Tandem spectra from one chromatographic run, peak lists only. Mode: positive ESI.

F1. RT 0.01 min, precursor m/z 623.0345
540.005:999 623.031:971 477.990:392 558.018:330 475.993:234 393.971:216 455.986:192 541.007:134 413.977:123 415.972:123 351.959:80 331.955:74 353.957:63 457.982:48

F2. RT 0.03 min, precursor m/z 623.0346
540.005:999 623.030:923 477.989:399 558.016:320 475.994:215 393.970:179 455.987:177 415.973:146 413.976:139 541.008:122 331.955:105 351.959:78 457.983:68 289.944:58

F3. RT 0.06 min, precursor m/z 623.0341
623.032:999 540.007:945 477.990:430 558.016:298 393.970:175 455.988:165 475.995:162 413.977:137 415.974:127 541.010:126 331.954:100 351.960:73 457.982:63 289.943:51

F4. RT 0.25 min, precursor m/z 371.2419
195.113:999 254.160:778 118.087:494 194.129:332 167.117:126 140.069:117 196.114:107 237.133:62 255.160:62 176.064:37 166.132:35 220.107:35 257.103:34 197.115:34

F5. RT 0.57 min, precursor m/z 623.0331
540.005:999 623.030:990 477.987:403 558.016:302 393.969:235 475.993:232 455.986:168 413.974:147 541.008:126 415.971:125 331.953:103 351.958:79 457.980:77 289.943:62

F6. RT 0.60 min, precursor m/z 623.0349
623.031:999 540.004:906 477.988:367 558.014:275 475.994:163 393.969:158 415.972:140 455.989:137 413.975:125 541.008:108 331.954:88 351.958:55 478.986:43 457.983:42

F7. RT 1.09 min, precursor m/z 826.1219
622.029:999 188.072:608 205.095:175 623.029:103 189.075:76 203.056:36 624.031:35 146.062:28 464.161:27 190.081:25

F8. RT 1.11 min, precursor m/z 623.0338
540.006:999 623.033:989 477.990:345 558.018:317 475.995:239 455.986:203 393.969:181 415.972:117 413.977:114 541.010:113 331.953:82 351.959:67 289.942:61 457.984:61

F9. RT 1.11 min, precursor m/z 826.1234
622.028:999 188.069:508 205.096:276 623.030:102 189.072:58 146.062:37 132.084:33 407.127:23 203.101:21

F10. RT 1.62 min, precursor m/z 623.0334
623.034:999 540.006:876 477.990:378 558.018:311 393.970:194 455.987:175 475.994:157 413.977:134 415.973:131 541.011:118 331.955:90 351.959:55 478.996:49 289.944:42

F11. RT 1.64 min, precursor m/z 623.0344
623.031:999 540.005:990 477.989:370 558.017:280 475.994:199 393.969:192 455.987:191 415.971:135 541.008:134 413.976:119 331.952:87 457.981:63 351.960:55 287.945:46

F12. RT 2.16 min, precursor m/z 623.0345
540.005:999 623.031:914 477.990:416 558.017:293 475.994:198 393.970:186 413.976:185 455.987:157 415.971:121 541.006:107 331.953:84 351.960:74 457.981:70 289.942:55

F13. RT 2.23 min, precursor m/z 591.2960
332.147:999 185.093:191 251.149:148 333.145:139 110.073:135 591.291:133 223.159:123 334.157:87 202.053:73 235.095:73 376.688:68 178.139:67 203.103:65 138.054:61

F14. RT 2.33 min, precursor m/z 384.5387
110.072:999 183.148:939 266.123:924 286.178:521 211.143:493 207.122:407 101.072:339 155.093:329 249.099:321 197.130:318 235.120:294 217.116:283 189.124:269 169.130:224

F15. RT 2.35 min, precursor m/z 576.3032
314.171:999 217.118:202 576.296:129 266.128:128 245.126:122 315.175:117 428.217:102 573.302:79 110.073:76 235.118:59 155.093:53 350.207:47 296.163:47 363.180:43

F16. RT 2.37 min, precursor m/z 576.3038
314.171:999 217.120:271 315.173:211 266.126:136 363.179:125 576.299:101 573.316:72 428.213:60 249.098:55 574.314:44 331.163:40 296.159:36 500.234:34 195.114:33

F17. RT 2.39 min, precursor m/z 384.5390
110.072:999 266.124:888 183.150:610 217.118:515 286.176:442 363.178:388 235.119:385 155.092:385 101.072:290 211.144:251 296.161:235 249.099:230 197.130:177 207.126:172

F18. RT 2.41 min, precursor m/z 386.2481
110.071:999 266.125:434 155.093:414 183.149:319 249.098:142 235.117:112 207.125:101 101.071:95 286.175:69 363.179:65 328.139:62 221.105:62 181.099:58 208.113:54

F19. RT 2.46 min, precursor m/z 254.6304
110.071:999 210.058:255 111.077:117 84.043:114 212.057:111 182.064:96 234.125:94 134.070:87 228.117:72 95.059:72 164.053:71 227.108:66 178.093:63 173.109:61

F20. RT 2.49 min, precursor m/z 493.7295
229.156:999 230.115:619 240.099:305 240.172:186 455.198:160 258.108:153 244.134:134 483.179:110 181.100:110 337.120:108 130.052:103 243.110:103 241.100:93 110.074:92

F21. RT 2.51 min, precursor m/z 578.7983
217.118:999 314.170:421 578.803:138 354.173:113 229.155:95 350.141:91 376.192:90 245.126:80 218.125:75 428.210:68 577.266:60 315.174:60 576.291:57 577.292:55

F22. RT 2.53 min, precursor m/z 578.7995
217.118:999 314.172:247 218.122:168 578.795:124 576.289:100 354.176:58 226.119:54 244.129:47 469.233:46 266.124:44 245.130:42 332.166:42 315.179:41 337.149:41

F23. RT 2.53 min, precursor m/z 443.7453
217.118:999 235.120:757 314.172:606 363.179:506 391.170:405 296.160:291 173.129:233 183.150:149 266.123:144 157.096:140 229.161:139 201.120:135 218.122:131 322.178:130

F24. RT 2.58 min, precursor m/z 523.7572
217.118:999 314.171:714 244.090:146 183.147:131 211.147:110 213.124:104 315.173:101 245.113:69 244.130:67 199.108:56 201.121:56 227.119:54 463.229:53 195.113:51

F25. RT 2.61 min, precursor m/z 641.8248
314.171:999 217.118:199 315.173:193 269.107:119 397.161:69 641.821:66 363.178:42 524.304:39 398.168:31 573.304:29 235.122:28 332.145:28 533.768:28 195.115:26

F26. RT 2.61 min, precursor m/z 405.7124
136.076:999 244.128:371 110.071:339 199.111:279 129.103:190 130.049:185 181.096:144 147.076:137 245.130:133 101.070:117 137.077:116 147.045:116 181.066:108 194.028:108

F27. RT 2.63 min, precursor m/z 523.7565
217.119:999 245.113:359 314.172:184 229.119:159 201.123:158 133.061:144 199.107:122 244.093:106 244.131:103 129.104:75 443.216:75 315.173:70 213.123:67 218.119:57

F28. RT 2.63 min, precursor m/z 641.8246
314.170:999 217.116:277 315.175:267 397.158:135 213.121:120 269.103:115 195.118:106 639.303:93 212.103:72 332.154:72 187.112:71 397.216:63 631.280:63 228.121:61

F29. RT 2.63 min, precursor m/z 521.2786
217.119:999 245.113:392 201.123:284 229.119:157 129.103:152 443.219:95 133.060:87 244.092:81 358.157:81 246.115:80 244.130:77 314.171:76 218.125:65 130.050:51

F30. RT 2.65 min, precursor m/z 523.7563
217.117:999 245.113:207 133.062:115 201.124:112 199.107:106 229.118:100 244.130:99 218.120:97 314.172:77 129.103:75 244.093:58 443.212:41 490.289:38 246.115:37

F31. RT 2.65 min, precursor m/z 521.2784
217.118:999 245.112:597 201.122:261 129.102:223 229.119:205 244.126:153 244.094:151 199.107:118 133.061:101 259.091:91 246.114:80 314.171:70 231.099:62 218.120:59

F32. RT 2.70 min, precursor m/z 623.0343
623.031:999 540.006:863 477.991:331 558.018:273 393.969:143 455.984:140 475.992:130 541.006:118 413.979:100 415.971:99 351.961:78 331.953:62 457.987:55 395.967:45

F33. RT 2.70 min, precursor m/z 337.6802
244.129:999 147.077:979 233.128:867 143.117:813 136.076:451 130.050:367 227.103:305 261.124:210 171.113:150 234.135:136 84.042:125 245.133:123 116.072:89 268.172:81

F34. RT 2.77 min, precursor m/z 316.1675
272.135:999 129.102:254 273.138:239 200.151:219 213.087:212 183.123:191 255.109:112 240.136:105 120.080:101 84.083:91 222.124:88 130.050:87 195.076:85 112.087:83

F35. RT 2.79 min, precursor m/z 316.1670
272.136:999 213.087:250 129.102:243 200.150:198 183.125:185 273.137:137 255.107:129 130.049:117 112.087:110 227.111:101 120.080:93 222.123:81 195.077:79 240.132:75

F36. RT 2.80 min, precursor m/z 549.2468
244.129:999 229.154:599 211.141:190 547.246:149 241.079:146 183.148:137 230.156:135 369.140:118 316.187:75 310.210:73 244.091:67 101.070:64 147.077:54 440.250:51

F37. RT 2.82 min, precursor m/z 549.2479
244.129:999 229.155:433 211.143:158 369.140:106 241.082:87 183.148:77 310.212:56 355.126:54 244.092:49 147.077:49 230.158:46 343.197:45 258.108:41 483.186:38

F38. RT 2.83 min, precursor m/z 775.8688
314.171:999 230.112:422 775.866:314 455.214:299 605.298:279 542.275:184 543.289:175 217.120:153 229.119:143 315.172:124 244.126:124 329.177:118 345.173:116 773.404:110

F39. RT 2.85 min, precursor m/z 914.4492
914.448:999 698.339:515 699.334:183 314.167:107 344.178:98 355.162:80 670.330:75 680.322:72 585.257:62 217.110:51 586.261:47 472.269:46 553.344:44 585.311:43

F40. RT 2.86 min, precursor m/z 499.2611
217.118:999 314.171:815 474.210:680 446.216:198 346.152:198 315.173:174 475.213:161 296.160:126 266.122:102 363.182:96 197.128:87 218.120:80 199.108:76 328.684:72

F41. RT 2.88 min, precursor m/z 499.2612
314.171:999 217.118:874 474.210:735 346.151:247 363.176:210 475.214:158 446.213:137 296.161:129 218.121:126 315.174:125 266.124:109 110.070:54 328.676:54 199.106:49

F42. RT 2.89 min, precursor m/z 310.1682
244.166:999 217.134:648 147.114:600 104.053:360 130.087:271 129.102:253 245.130:197 226.156:188 245.169:185 120.082:156 300.171:105 218.139:82 209.126:75 246.127:68

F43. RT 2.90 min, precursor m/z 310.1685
244.165:999 147.113:770 217.134:564 104.053:541 120.081:419 129.102:385 130.086:377 226.155:279 245.169:152 84.080:149 300.172:115 245.129:110 218.136:99 115.089:69

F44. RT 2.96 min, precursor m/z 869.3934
522.219:999 635.304:764 324.156:631 671.327:419 523.222:311 670.342:279 437.238:253 636.302:221 348.177:170 325.156:156 607.309:143 296.125:128 494.225:126 296.160:110

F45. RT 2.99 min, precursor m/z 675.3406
244.130:999 326.168:435 217.129:393 245.137:330 197.130:321 527.277:292 227.101:250 235.112:222 441.240:216 245.115:203 183.150:180 226.118:169 217.087:165 233.123:161

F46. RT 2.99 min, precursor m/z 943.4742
730.360:999 943.473:776 397.208:396 610.321:284 496.277:248 731.370:245 284.124:228 709.394:185 838.429:140 230.112:125 710.393:110 625.315:108 732.364:108 214.120:98

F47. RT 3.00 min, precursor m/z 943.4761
730.362:999 943.468:893 731.368:362 397.207:308 284.125:307 610.326:198 496.276:177 230.114:148 709.388:141 625.316:138 732.360:135 497.245:126 611.314:96 214.118:93

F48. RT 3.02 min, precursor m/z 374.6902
244.165:999 167.082:610 185.092:368 217.134:279 147.112:198 233.094:163 245.166:121 245.129:112 226.155:108 129.102:79 168.083:77 130.085:52 104.054:44 215.085:41

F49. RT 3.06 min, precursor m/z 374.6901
244.166:999 167.081:689 185.093:503 217.133:435 147.113:303 233.094:239 245.127:187 245.168:144 226.156:143 129.101:125 130.086:94 104.052:78 215.085:71 246.133:56

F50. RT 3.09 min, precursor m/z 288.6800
110.072:999 178.135:675 223.154:395 116.070:238 251.151:141 138.070:107 206.126:83 179.136:75 224.160:67 252.154:61 234.125:59 170.065:47 166.064:46 136.071:45

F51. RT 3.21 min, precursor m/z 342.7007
243.134:999 215.139:910 213.087:338 230.115:203 86.097:143 244.138:130 133.062:76 216.144:74 197.129:73 183.150:51 102.054:46 185.164:43 214.092:37 340.185:37

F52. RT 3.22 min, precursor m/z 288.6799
110.071:999 223.155:513 178.134:474 116.070:297 251.149:230 206.128:83 111.074:55 224.157:52 179.137:39 93.045:34 95.060:27 183.147:27 86.094:26 138.069:25

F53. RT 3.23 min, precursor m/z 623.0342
623.032:999 540.006:791 477.990:311 558.019:230 393.972:151 455.989:138 475.995:125 541.009:97 413.976:96 415.973:95 331.953:62 351.957:58 559.025:50 353.954:49

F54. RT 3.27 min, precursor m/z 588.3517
263.150:999 183.150:939 211.143:776 229.154:299 235.158:271 326.209:225 473.281:162 212.143:131 187.110:118 147.077:117 122.072:110 215.136:110 233.135:92 236.159:86

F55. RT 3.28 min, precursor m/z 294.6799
235.155:999 122.072:835 263.150:554 116.069:265 150.065:244 264.148:177 95.059:144 236.160:141 228.101:132 237.155:97 114.089:93 200.115:82 183.150:81 175.980:77

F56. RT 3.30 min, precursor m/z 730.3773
514.291:999 230.113:614 316.152:508 284.125:394 245.119:384 397.212:352 489.230:344 217.140:311 515.292:286 560.270:255 244.127:250 229.154:248 369.216:236 227.102:221

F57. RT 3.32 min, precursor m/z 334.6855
201.123:999 212.103:478 229.154:417 167.081:352 156.102:314 184.107:277 195.075:219 141.103:211 309.143:171 86.096:160 239.139:128 125.071:117 183.149:97 202.127:96

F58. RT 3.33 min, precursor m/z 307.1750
146.028:999 100.022:274 147.029:139 105.001:130 148.026:49 99.053:45 101.024:40 260.106:34 177.132:31 120.080:29 154.168:28 159.084:27 170.061:27 116.068:26

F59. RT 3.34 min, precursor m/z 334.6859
201.123:999 212.104:439 167.082:434 184.108:354 229.153:340 156.101:308 195.077:290 141.101:172 309.143:158 125.069:147 202.126:130 86.096:129 239.138:105 213.105:78

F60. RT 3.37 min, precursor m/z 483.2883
215.139:999 211.144:201 183.147:122 216.141:77 308.201:69 316.186:59 169.137:53 391.233:52 229.159:45 199.109:44 312.192:44 409.241:44 116.070:42 426.269:39

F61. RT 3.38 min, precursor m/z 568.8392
230.113:999 231.117:116 468.245:94 213.086:78 226.119:49 339.202:44 129.102:33 329.182:32 133.061:30 469.249:24 228.170:21

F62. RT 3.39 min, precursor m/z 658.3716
658.373:999 245.116:175 427.256:114 244.126:70 461.239:69 229.151:60 230.116:59 243.131:58 231.095:56 197.130:55 211.140:54 183.146:52 419.202:50 428.258:46

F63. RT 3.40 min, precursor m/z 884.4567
884.454:999 516.284:280 710.352:208 230.113:171 597.268:95 229.153:86 711.352:73 229.104:71 314.176:64 244.129:63 517.287:51 227.101:50 767.376:50 682.357:48

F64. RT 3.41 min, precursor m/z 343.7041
214.130:999 169.107:515 197.104:512 229.153:488 112.087:332 186.137:319 311.182:278 155.082:274 157.108:205 217.134:195 154.096:120 215.132:120 225.098:119 170.112:95

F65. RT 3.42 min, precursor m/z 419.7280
230.114:999 337.221:375 183.149:360 155.081:345 217.133:260 252.133:241 399.202:212 245.129:196 213.087:186 365.217:159 240.171:128 231.120:101 133.062:98 338.223:71

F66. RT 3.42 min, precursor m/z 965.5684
965.562:999 751.435:235 230.118:146 428.215:139 211.145:123 650.377:105 730.356:101 755.440:93 723.439:81 731.356:75 439.291:73 421.281:71 643.331:69 732.369:68

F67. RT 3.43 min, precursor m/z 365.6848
167.081:999 244.165:907 217.133:428 147.113:253 245.166:148 226.155:131 129.102:120 245.129:104 130.085:100 168.084:88 218.135:71 120.081:69 215.086:66 84.081:61

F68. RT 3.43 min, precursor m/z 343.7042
214.129:999 229.155:431 197.103:412 169.108:399 112.087:326 186.134:224 155.082:173 217.135:163 157.109:115 311.188:108 215.133:102 127.087:82 154.096:68 140.079:57

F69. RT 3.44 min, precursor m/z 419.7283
230.113:999 337.224:403 155.082:313 183.148:308 217.133:243 252.133:208 213.088:200 245.128:181 399.205:139 365.218:136 240.171:83 133.060:83 120.081:66 231.115:59

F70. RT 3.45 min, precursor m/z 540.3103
215.139:999 200.139:608 228.134:132 216.142:98 537.300:72 308.198:67 316.188:67 201.143:67 183.113:67 409.246:64 155.118:58 391.232:44 86.097:36 141.102:29

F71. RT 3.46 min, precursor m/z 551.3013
326.207:999 200.139:513 215.141:203 228.134:168 229.155:155 327.210:100 437.735:81 201.142:61 155.115:50 183.112:49 186.123:49 141.101:44 308.196:29 325.186:29

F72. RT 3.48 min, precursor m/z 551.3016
326.207:999 200.139:556 215.137:270 229.155:215 228.135:106 327.209:99 437.734:70 201.127:64 186.124:54 325.191:42 438.242:42 244.130:42 211.144:42 116.071:41

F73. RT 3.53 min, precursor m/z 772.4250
245.114:999 489.235:415 230.114:299 229.154:229 186.122:155 331.164:141 381.253:130 213.124:122 490.236:122 316.167:120 185.166:114 213.159:111 102.053:109 244.142:109

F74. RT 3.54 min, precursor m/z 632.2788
229.097:999 258.109:230 184.073:186 230.103:155 215.139:120 211.145:117 276.123:104 229.155:91 241.080:90 183.093:85 330.201:82 155.081:74 184.099:72 147.075:62

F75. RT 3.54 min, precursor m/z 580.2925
186.124:999 245.114:371 214.115:354 284.126:301 229.156:225 215.137:219 244.134:171 171.146:147 187.124:134 397.208:123 197.130:121 230.117:114 155.084:111 183.148:107

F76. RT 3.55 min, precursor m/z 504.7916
230.113:999 213.086:166 226.118:158 468.243:140 231.117:122 339.203:112 215.138:93 325.186:65 197.130:61 438.269:58 133.062:50 169.134:37 136.075:34 469.249:34

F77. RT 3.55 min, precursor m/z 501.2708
215.139:999 230.114:770 272.161:298 169.134:215 155.082:212 136.075:207 292.129:201 421.172:197 213.087:164 197.129:153 226.118:125 468.249:115 181.098:107 339.202:91

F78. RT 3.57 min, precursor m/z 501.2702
215.139:999 230.115:887 272.158:407 292.127:329 136.076:297 155.082:280 197.128:278 468.251:226 181.096:174 169.134:134 421.173:122 216.141:119 213.085:98 173.125:85

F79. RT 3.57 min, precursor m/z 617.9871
245.128:999 341.182:774 360.189:722 244.130:390 217.135:309 229.155:216 342.188:135 261.092:135 340.136:135 263.143:130 230.113:127 233.097:127 477.215:104 293.155:103

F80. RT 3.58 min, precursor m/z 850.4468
850.445:999 621.339:505 257.129:468 230.113:400 593.342:319 411.200:296 622.343:186 229.138:146 394.174:140 377.221:131 440.254:124 606.322:112 594.345:107 833.424:101

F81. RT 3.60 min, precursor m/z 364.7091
229.155:999 256.141:904 114.094:540 227.180:411 255.174:308 120.079:293 197.094:273 169.136:259 244.128:249 112.091:245 257.140:240 250.122:231 199.117:211 245.133:196

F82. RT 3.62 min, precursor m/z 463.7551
245.113:999 342.181:139 197.128:132 455.262:129 358.209:127 441.246:112 217.135:103 246.118:102 427.271:99 120.081:97 227.104:83 294.182:83 169.136:77 148.061:66

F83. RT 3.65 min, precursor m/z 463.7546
245.114:999 197.129:201 227.102:161 455.263:142 246.115:135 148.060:130 169.134:127 209.092:126 217.131:119 342.182:94 167.120:89 101.071:84 441.248:83 358.214:79

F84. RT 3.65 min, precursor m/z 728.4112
728.407:999 230.113:975 285.146:609 398.226:518 286.142:256 399.226:208 229.154:184 497.298:181 231.118:161 370.226:143 329.184:142 244.129:120 217.130:118 615.309:114

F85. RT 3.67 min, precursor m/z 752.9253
215.139:999 653.361:771 751.364:422 654.362:322 635.348:248 453.244:199 689.434:174 316.188:163 636.342:146 638.353:129 216.143:125 226.118:117 588.301:108 489.234:108

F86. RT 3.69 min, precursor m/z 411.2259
169.134:999 215.139:475 197.128:342 367.232:258 195.077:149 272.159:149 167.081:139 338.134:134 155.083:120 213.083:96 241.078:85 409.205:85 127.086:76 339.241:74

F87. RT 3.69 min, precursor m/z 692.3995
215.139:999 272.160:671 229.154:552 244.130:370 478.263:334 421.245:284 280.166:269 393.251:218 251.150:209 155.082:125 689.435:121 223.154:115 209.093:112 127.087:111

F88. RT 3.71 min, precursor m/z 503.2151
229.097:999 184.076:588 183.092:312 230.105:195 188.072:92 130.066:86 173.127:81 185.081:64 156.082:63 215.140:59 183.152:58 155.084:54 340.158:52 226.119:50

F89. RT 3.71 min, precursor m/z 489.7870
229.155:999 326.206:793 173.127:390 340.159:367 226.118:231 116.071:203 341.163:192 453.253:170 201.125:154 327.211:128 425.252:107 174.128:84 198.126:72 177.115:70

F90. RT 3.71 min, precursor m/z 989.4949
440.248:999 229.156:554 441.252:281 989.484:253 530.305:203 230.114:141 212.102:141 550.248:113 341.179:107 437.173:100 761.343:96 244.125:87 762.358:87 442.241:84

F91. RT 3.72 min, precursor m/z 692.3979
229.155:999 244.131:713 215.138:679 223.154:433 251.151:352 272.159:290 393.254:281 461.286:228 439.286:204 255.173:185 280.162:160 155.082:152 440.245:149 689.428:148

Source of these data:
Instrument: maXis
This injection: setting: bioreactor; time: 6 h; treatment: Cholic acid
Title: Bile Acid Bioreactor Samples
Keywords: Bile Acids
MassIVE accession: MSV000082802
